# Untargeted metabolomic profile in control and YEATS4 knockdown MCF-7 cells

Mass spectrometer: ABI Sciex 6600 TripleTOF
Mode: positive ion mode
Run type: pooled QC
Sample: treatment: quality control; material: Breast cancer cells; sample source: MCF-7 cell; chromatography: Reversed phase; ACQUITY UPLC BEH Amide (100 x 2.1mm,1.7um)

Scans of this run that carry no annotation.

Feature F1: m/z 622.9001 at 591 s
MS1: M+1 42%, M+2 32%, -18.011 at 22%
mass/charge    Int.
=============================
50.006         40
153.078        20
158.164        20
174.985        20
189.049        20
211.023        20
219.774        20
230.765        20
233.280        20
344.955        40
508.880        40
515.381        40
526.904        60
531.285        40
566.467        40
586.881        40
604.881        100
622.903        80

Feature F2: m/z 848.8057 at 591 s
mass/charge    Int.
=============================
155.876        50
177.824        50
194.134        25
217.768        25
218.164        25
222.814        25
227.069        25
229.100        25
236.051        25
285.895        50
481.429        50
549.517        75
551.519        50
575.524        75
577.552        50
604.915        50
717.828        50
848.811        100

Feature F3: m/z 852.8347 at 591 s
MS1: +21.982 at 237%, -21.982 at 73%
mass/charge    Int.
=============================
147.829        25
155.095        25
160.173        25
165.127        25
168.789        25
180.054        25
331.170        50
352.421        50
371.916        50
407.002        50
420.011        50
551.529        100
579.560        75
587.797        50
720.821        50
723.132        50
816.801        50
847.207        50

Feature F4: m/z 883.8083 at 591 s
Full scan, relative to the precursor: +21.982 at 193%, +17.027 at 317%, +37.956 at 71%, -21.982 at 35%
mass/charge    Int.
=============================
69.076         100
72.096         100
171.828        50
188.208        50
188.868        50
198.120        50
201.916        50
203.779        50
204.137        50
223.748        50
235.753        50
245.010        50
245.852        50
251.238        50
500.601        100
721.867        100
787.846        100
852.787        100

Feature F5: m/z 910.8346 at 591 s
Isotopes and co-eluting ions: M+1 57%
mass/charge    Int.
=============================
58.907         36
260.320        36
305.248        18
309.325        36
310.934        36
314.368        18
415.163        18
427.137        18
432.066        18
433.104        18
434.989        18
441.518        18
445.285        18
619.331        36
666.299        36
873.298        36
874.756        53
910.843        100

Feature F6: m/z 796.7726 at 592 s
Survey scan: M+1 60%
mass/charge    Int.
=============================
126.873        9
140.871        9
143.971        9
148.808        9
154.831        9
156.853        9
164.930        15
173.135        9
196.909        9
252.851        9
396.930        15
495.464        24
509.476        19
523.490        100
537.503        69
551.519        70
742.818        15
796.763        47

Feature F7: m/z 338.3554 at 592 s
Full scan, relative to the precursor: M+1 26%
mass/charge    Int.
=============================
55.054         16
57.071         36
69.071         100
71.086         38
81.074         34
83.088         100
85.105         16
86.062         29
95.088         53
97.102         62
100.079        18
107.086        17
109.104        18
111.119        32
114.091        25
121.103        26
125.101        17
135.120        36

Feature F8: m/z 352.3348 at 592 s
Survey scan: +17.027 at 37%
mass/charge    Int.
=============================
66.074         50
81.071         50
95.090         100
99.080         50
101.065        50
109.069        50
111.122        50
121.107        50
140.170        50
141.102        50
146.992        50
147.121        50
150.059        50
151.101        50
169.083        50
174.863        50
224.765        50
282.170        75

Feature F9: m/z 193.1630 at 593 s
mass/charge    Int.
=============================
59.051         100
67.042         25
77.033         25
101.068        25
105.002        25
121.869        25
128.042        25
133.042        25
134.101        21
135.154        21
136.082        25
139.169        21
140.014        21
148.043        25
164.002        25
172.073        25
175.052        25
187.009        25

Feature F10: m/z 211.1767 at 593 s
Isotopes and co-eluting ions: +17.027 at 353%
mass/charge    Int.
=============================
41.038         50
43.057         50
49.030         50
59.052         50
60.052         50
70.070         50
71.047         50
76.004         50
81.072         100
82.069         50
85.004         100
86.093         50
90.910         50
96.050         50
105.025        50
107.089        100
108.044        100
109.081        50

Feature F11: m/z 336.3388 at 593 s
mass/charge    Int.
=============================
43.901         50
45.033         50
45.990         50
53.033         50
58.890         50
84.045         100
87.030         50
88.919         50
89.060         50
95.087         50
104.116        50
109.884        50
114.092        50
128.083        50
135.107        50
147.828        50
149.994        50
171.138        100

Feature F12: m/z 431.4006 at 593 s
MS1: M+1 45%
mass/charge    Int.
=============================
119.097        33
119.991        33
123.094        33
136.064        100
143.978        33
156.055        33
167.079        33
175.151        33
181.170        33
193.113        33
196.133        33
208.809        33
225.811        33
227.213        33
230.238        33
230.857        33
235.753        33
369.108        67

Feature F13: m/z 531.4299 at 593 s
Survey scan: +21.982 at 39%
mass/charge    Int.
=============================
57.072         44
71.086         44
73.032         30
85.102         30
105.004        100
113.140        30
123.010        44
127.056        15
155.890        15
156.076        15
156.912        30
169.025        15
171.970        15
172.878        15
245.988        30
345.229        30
359.705        30
499.951        30

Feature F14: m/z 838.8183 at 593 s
mass/charge    Int.
=============================
192.799        33
196.836        33
201.838        67
217.043        33
254.963        33
259.301        67
267.224        33
286.031        33
300.862        33
302.370        33
307.066        33
308.738        33
310.984        33
524.665        67
565.541        100
579.544        67
826.490        67
838.826        100

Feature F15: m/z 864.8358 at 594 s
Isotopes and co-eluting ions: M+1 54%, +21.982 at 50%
mass/charge    Int.
=============================
111.884        18
119.999        18
153.102        18
156.846        18
157.853        18
181.969        18
194.885        18
235.822        18
253.714        18
257.940        18
305.165        18
360.263        28
380.939        18
565.541        46
577.546        46
591.558        46
605.562        36
864.826        100

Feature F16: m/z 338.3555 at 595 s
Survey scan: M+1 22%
mass/charge    Int.
=============================
55.058         24
57.070         57
69.071         89
71.087         49
81.072         44
83.087         97
85.103         25
93.074         25
95.088         38
97.102         100
100.077        28
107.088        22
109.104        29
111.120        30
114.094        35
121.103        32
125.100        21
135.120        47

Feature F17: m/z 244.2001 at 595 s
mass/charge    Int.
=============================
41.038         40
55.056         60
60.005         40
69.071         100
79.103         40
81.071         40
83.093         60
85.031         40
95.087         60
97.071         60
107.088        60
109.104        40
110.068        40
112.054        40
119.051        40
120.082        40
121.097        40
153.095        40

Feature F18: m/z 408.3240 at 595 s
mass/charge    Int.
=============================
71.087         40
81.023         100
85.065         40
86.062         40
100.093        40
108.045        40
127.077        40
138.029        40
149.028        60
164.115        40
166.843        40
187.187        40
188.879        40
197.823        40
208.103        60
225.131        60
250.183        80
253.135        60

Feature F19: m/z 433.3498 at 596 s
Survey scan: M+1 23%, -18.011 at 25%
mass/charge    Int.
=============================
71.086         100
81.976         100
85.103         100
120.833        100
129.940        100
139.129        100
139.909        100
149.035        100
201.954        100
233.106        100
283.162        50
283.266        50
339.226        100
365.319        100
379.916        100
387.431        100
411.671        100
420.290        100

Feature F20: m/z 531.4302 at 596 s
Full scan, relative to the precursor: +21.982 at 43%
mass/charge    Int.
=============================
43.052         5
57.071         11
69.071         9
71.091         11
73.031         12
77.008         5
83.087         7
85.103         24
97.105         15
99.121         7
105.002        100
107.975        5
111.122        9
113.135        5
123.013        28
125.141        5
345.226        16
531.424        11

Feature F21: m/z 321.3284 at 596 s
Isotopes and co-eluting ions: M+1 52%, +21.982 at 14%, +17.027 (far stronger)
mass/charge    Int.
=============================
55.055         100
57.073         100
91.055         100
132.042        52
133.147        52
135.033        52
136.144        52
136.946        52
138.142        52
138.864        52
140.063        52
141.183        52
148.074        52
149.031        100
154.948        52
159.050        100
297.727        100
315.852        100

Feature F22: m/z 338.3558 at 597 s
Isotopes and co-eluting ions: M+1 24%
mass/charge    Int.
=============================
55.055         26
57.071         56
69.071         99
71.087         35
79.058         20
81.072         30
83.088         100
85.101         39
93.073         23
95.087         38
97.102         63
109.103        31
111.120        24
114.094        33
121.105        40
125.136        21
128.109        27
135.120        31

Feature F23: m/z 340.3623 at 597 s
mass/charge    Int.
=============================
44.049         100
57.073         30
73.028         30
78.988         30
84.091         30
87.045         30
90.056         46
97.108         30
107.091        30
109.108        30
119.090        30
152.003        30
193.033        30
207.945        30
223.979        60
251.006        30
262.956        30
285.909        30

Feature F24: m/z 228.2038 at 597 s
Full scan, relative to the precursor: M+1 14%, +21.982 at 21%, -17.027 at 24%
mass/charge    Int.
=============================
43.057         14
55.057         27
57.073         20
67.057         52
69.073         14
81.070         51
83.092         14
91.056         14
93.072         20
95.085         100
97.066         14
98.070         7
99.066         7
105.080        7
107.089        14
109.104        27
123.117        14
133.103        14

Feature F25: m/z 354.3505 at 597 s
mass/charge    Int.
=============================
62.930         38
81.073         15
109.107        15
119.072        8
120.092        8
121.100        8
123.057        8
127.110        8
155.980        15
182.085        15
190.100        15
203.110        15
276.911        15
285.907        100
313.917        23
322.773        15
340.931        31
341.917        75

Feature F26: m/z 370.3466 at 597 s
mass/charge    Int.
=============================
69.071         67
74.062         100
102.055        67
109.104        33
113.062        33
114.892        33
115.961        33
120.072        67
121.833        33
122.041        33
128.074        33
129.951        33
138.167        33
138.893        33
141.852        33
173.166        67
181.187        67
287.902        67

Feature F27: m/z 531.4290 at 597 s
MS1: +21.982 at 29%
mass/charge    Int.
=============================
57.072         15
69.072         7
71.090         15
73.028         18
85.103         11
97.101         11
99.123         7
105.002        100
111.121        11
113.138        11
123.015        15
273.195        15
282.325        7
320.123        7
345.228        15
461.029        7
531.433        11

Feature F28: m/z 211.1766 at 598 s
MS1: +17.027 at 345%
mass/charge    Int.
=============================
43.020         50
57.035         76
59.050         100
67.054         50
69.036         50
70.068         50
72.085         50
91.052         50
107.053        26
108.048        26
109.870        26
112.015        26
113.051        26
113.897        26
145.895        50
168.140        50
188.067        50
194.079        76

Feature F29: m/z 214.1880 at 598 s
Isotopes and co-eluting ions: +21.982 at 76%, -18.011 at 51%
mass/charge    Int.
=============================
67.057         60
69.072         40
71.048         40
77.044         40
79.038         40
93.072         40
95.087         100
97.874         40
102.095        40
105.072        40
107.034        21
108.022        21
109.104        60
110.994        21
111.855        21
113.059        21
113.990        21
138.006        40

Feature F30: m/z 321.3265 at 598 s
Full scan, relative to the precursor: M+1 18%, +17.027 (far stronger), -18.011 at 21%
mass/charge    Int.
=============================
52.041         100
95.083         100
137.135        100
146.071        52
147.867        52
148.096        52
149.030        100
149.976        52
150.999        52
151.149        52
152.161        52
153.912        100
171.880        52
172.070        100
184.826        100
202.954        100
297.001        100
299.873        100

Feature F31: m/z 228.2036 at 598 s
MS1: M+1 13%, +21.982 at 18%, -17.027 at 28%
mass/charge    Int.
=============================
41.039         14
55.055         42
59.051         14
67.054         84
69.071         29
71.047         14
79.057         29
81.074         100
83.087         29
93.072         22
95.088         94
97.104         14
107.146        7
107.917        7
109.103        62
110.075        7
133.105        14
166.056        14

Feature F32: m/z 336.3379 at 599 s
mass/charge    Int.
=============================
40.999         67
89.063         100
89.937         67
104.109        100
105.972        67
134.099        33
137.145        33
137.857        33
139.909        33
140.014        33
140.998        33
141.857        33
149.939        67
157.058        67
158.176        67
215.179        67
220.942        67
283.148        67

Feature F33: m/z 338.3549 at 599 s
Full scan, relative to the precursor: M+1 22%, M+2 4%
mass/charge    Int.
=============================
57.072         62
67.056         27
69.071         100
71.087         39
81.072         34
83.087         84
86.062         20
95.088         48
97.105         78
100.077        25
107.089        28
109.104        25
111.085        26
114.094        45
123.122        17
128.110        16
135.118        39
321.326        17

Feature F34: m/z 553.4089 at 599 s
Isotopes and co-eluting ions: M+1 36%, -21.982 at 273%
mass/charge    Int.
=============================
97.109         22
127.118        22
204.141        11
206.972        11
208.891        11
211.153        11
212.194        11
213.221        22
229.880        22
293.690        22
313.196        100
315.391        11
318.983        11
338.362        22
372.114        22
383.194        22
385.693        22
553.402        88

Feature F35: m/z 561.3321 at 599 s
mass/charge    Int.
=============================
46.065         18
116.903        11
124.105        11
133.849        11
140.905        11
148.076        11
151.173        11
181.231        18
220.062        11
220.957        11
224.028        11
270.212        11
391.372        18
461.501        18
489.306        18
517.294        82
525.844        18
534.318        100

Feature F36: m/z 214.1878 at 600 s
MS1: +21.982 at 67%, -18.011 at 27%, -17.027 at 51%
mass/charge    Int.
=============================
55.054         16
58.914         16
67.055         100
69.070         16
81.074         24
83.084         16
95.087         24
103.046        8
104.919        8
105.049        8
105.958        8
109.075        16
110.074        8
110.988        8
114.049        8
119.089        16
123.051        16
204.756        16

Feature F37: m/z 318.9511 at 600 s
mass/charge    Int.
=============================
139.008        60
139.873        21
140.114        21
141.060        21
143.057        21
143.964        21
145.952        21
147.062        21
147.911        21
148.111        21
149.095        21
149.939        21
150.050        21
153.054        21
157.056        100
164.149        40
171.146        40
193.004        40

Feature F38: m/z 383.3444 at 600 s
mass/charge    Int.
=============================
45.968         40
86.096         40
88.076         40
99.085         40
107.902        40
125.150        40
135.910        40
185.230        40
193.082        40
222.799        40
253.229        40
253.961        40
256.856        40
270.709        40
270.837        40
274.853        40
288.348        40
383.343        100

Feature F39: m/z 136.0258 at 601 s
mass/charge    Int.
=============================
65.039         11
67.029         6
91.059         6
92.027         28
94.040         14
109.012        30
119.038        100
136.025        43

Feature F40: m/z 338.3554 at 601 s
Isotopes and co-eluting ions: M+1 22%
mass/charge    Int.
=============================
55.056         35
57.071         70
69.071         73
71.089         46
81.072         46
83.089         100
85.102         21
93.072         31
95.087         41
97.102         79
100.077        45
107.089        21
109.103        23
111.122        32
114.095        39
121.105        31
139.114        23
321.324        22

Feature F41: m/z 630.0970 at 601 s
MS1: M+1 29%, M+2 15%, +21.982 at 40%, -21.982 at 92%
mass/charge    Int.
=============================
83.090         11
96.907         11
106.035        11
113.989        11
133.087        11
166.033        11
185.034        11
188.194        11
195.073        11
215.839        11
223.141        11
258.026        11
296.962        11
319.344        11
343.818        11
414.877        11
427.004        100
567.371        11

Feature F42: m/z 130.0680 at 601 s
mass/charge    Int.
=============================
41.039         21
42.035         4
42.922         4
44.043         4
56.050         17
57.072         6
57.973         4
70.067         14
74.099         4
77.040         28
77.891         4
84.046         38
85.039         4
87.025         2
95.014         4
103.057        29
128.053        6
130.070        100

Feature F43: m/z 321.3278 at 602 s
mass/charge    Int.
=============================
42.964         50
57.071         50
61.983         50
68.045         50
69.071         50
71.929         50
81.072         50
88.864         50
135.118        50
147.829        50
149.024        100
166.874        50
170.934        50
174.083        50
195.252        50
209.122        50
220.114        50
232.007        50

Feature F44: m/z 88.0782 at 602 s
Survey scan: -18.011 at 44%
mass/charge    Int.
=============================
42.035         10
43.019         100
46.067         24
60.045         4

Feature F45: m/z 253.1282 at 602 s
mass/charge    Int.
=============================
43.017         100
56.920         67
57.071         100
58.066         67
59.051         100
70.068         67
81.076         67
82.056         67
95.088         100
96.083         67
98.994         67
101.061        100
102.067        100
105.069        67
109.069        67
119.086        67
141.055        100
179.114        100

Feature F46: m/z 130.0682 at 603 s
mass/charge    Int.
=============================
41.039         14
43.002         7
44.016         7
44.919         14
46.031         7
56.048         14
57.072         7
59.014         7
67.055         7
70.070         14
71.020         7
77.042         34
78.992         7
81.038         7
84.045         63
90.900         7
103.060        27
130.068        100

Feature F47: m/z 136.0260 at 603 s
mass/charge    Int.
=============================
55.032         5
65.040         24
67.029         9
77.039         9
91.056         15
92.026         32
94.041         12
109.015        49
119.040        100
121.093        6
136.023        67

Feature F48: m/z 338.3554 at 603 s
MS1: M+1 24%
mass/charge    Int.
=============================
57.073         39
67.056         19
69.070         100
71.087         16
81.070         25
83.088         61
85.106         17
95.090         11
97.104         31
100.079        12
107.088        16
109.106        18
111.120        23
114.095        22
121.103        19
125.101        11
135.123        33
149.134        20

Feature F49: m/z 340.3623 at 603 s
mass/charge    Int.
=============================
44.050         75
57.070         50
67.056         50
69.071         75
70.077         50
81.074         50
82.065         50
83.087         75
87.047         50
90.057         100
91.883         50
95.049         50
114.095        50
121.105        50
135.118        50
223.977        100
245.019        50
263.171        50

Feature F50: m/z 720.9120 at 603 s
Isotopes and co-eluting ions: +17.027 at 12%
mass/charge    Int.
=============================
53.978         50
121.128        50
125.040        50
141.819        50
227.145        50
274.065        50
306.187        50
331.070        50
341.082        50
440.473        50
446.077        50
553.878        50
562.351        50
580.894        50
583.078        50
595.825        50
613.849        100
631.848        50

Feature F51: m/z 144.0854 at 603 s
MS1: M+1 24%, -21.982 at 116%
mass/charge    Int.
=============================
44.050         11
55.009         11
56.056         11
56.963         11
60.047         11
60.988         11
61.928         11
67.098         11
67.914         11
69.058         11
70.067         22
70.929         11
98.062         22
113.032        22
115.056        34
128.055        22
141.898        22
144.084        100

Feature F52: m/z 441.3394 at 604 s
mass/charge    Int.
=============================
132.066        50
141.822        50
143.006        50
148.928        50
155.062        50
155.179        50
158.019        50
162.846        50
163.107        50
171.893        50
174.100        50
179.869        50
184.107        50
194.111        50
195.028        50
293.025        100
340.937        100
369.308        100

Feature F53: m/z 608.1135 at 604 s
mass/charge    Int.
=============================
126.059        27
138.055        27
168.069        41
186.085        41
189.049        14
195.022        14
198.080        14
200.857        14
204.093        100
226.756        14
228.176        14
232.140        14
522.437        27
525.925        41
552.612        27
554.364        27
562.901        72
593.919        27

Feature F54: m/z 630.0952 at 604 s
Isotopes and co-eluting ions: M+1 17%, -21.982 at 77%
mass/charge    Int.
=============================
199.148        19
206.875        19
219.220        9
224.089        9
226.077        9
226.754        9
234.895        9
235.028        9
299.766        19
312.272        19
313.159        9
325.806        9
326.212        9
326.367        9
329.028        19
427.004        100
526.563        28
594.008        19

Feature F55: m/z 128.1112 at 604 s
mass/charge    Int.
=============================
41.038         18
43.004         18
43.935         18
44.050         100
46.018         18
51.910         18
54.033         36
55.054         72
56.040         18
65.024         18
65.985         18
67.029         18
68.996         18
70.067         36
71.057         18
77.032         18
80.979         36
82.066         36

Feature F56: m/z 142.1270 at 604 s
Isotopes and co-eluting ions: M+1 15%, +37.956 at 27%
mass/charge    Int.
=============================
40.989         7
42.033         22
43.019         22
44.050         100
45.033         7
46.034         7
47.017         7
49.921         7
53.039         7
55.057         15
56.039         7
67.021         7
68.048         7
69.036         7
70.039         7
72.084         15
80.049         15
83.024         15

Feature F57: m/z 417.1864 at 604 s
mass/charge    Int.
=============================
81.072         100
85.105         100
101.072        100
129.065        100
144.984        50
145.957        100
147.024        50
149.139        50
158.044        50
167.092        50
171.806        50
174.984        50
176.200        50
176.963        50
177.070        50
178.038        50
362.914        100
391.019        100

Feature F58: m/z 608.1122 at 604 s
mass/charge    Int.
=============================
133.086        27
138.055        41
144.070        27
182.782        27
186.082        55
204.089        100
240.156        14
299.306        14
309.296        27
313.997        14
320.878        27
340.931        27
470.483        27
518.893        27
562.918        41
563.908        55
574.658        27
589.857        27

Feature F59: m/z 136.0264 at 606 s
mass/charge    Int.
=============================
65.041         13
67.032         10
77.039         14
91.056         13
92.026         18
94.044         9
109.015        52
119.038        100
136.025        89

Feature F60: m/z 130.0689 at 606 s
mass/charge    Int.
=============================
41.040         4
43.018         4
51.021         4
53.039         4
55.054         4
56.050         12
57.070         12
62.892         4
70.070         16
71.065         4
74.074         8
77.040         16
80.933         4
82.976         4
84.046         20
103.060        20
106.883        8
130.068        100
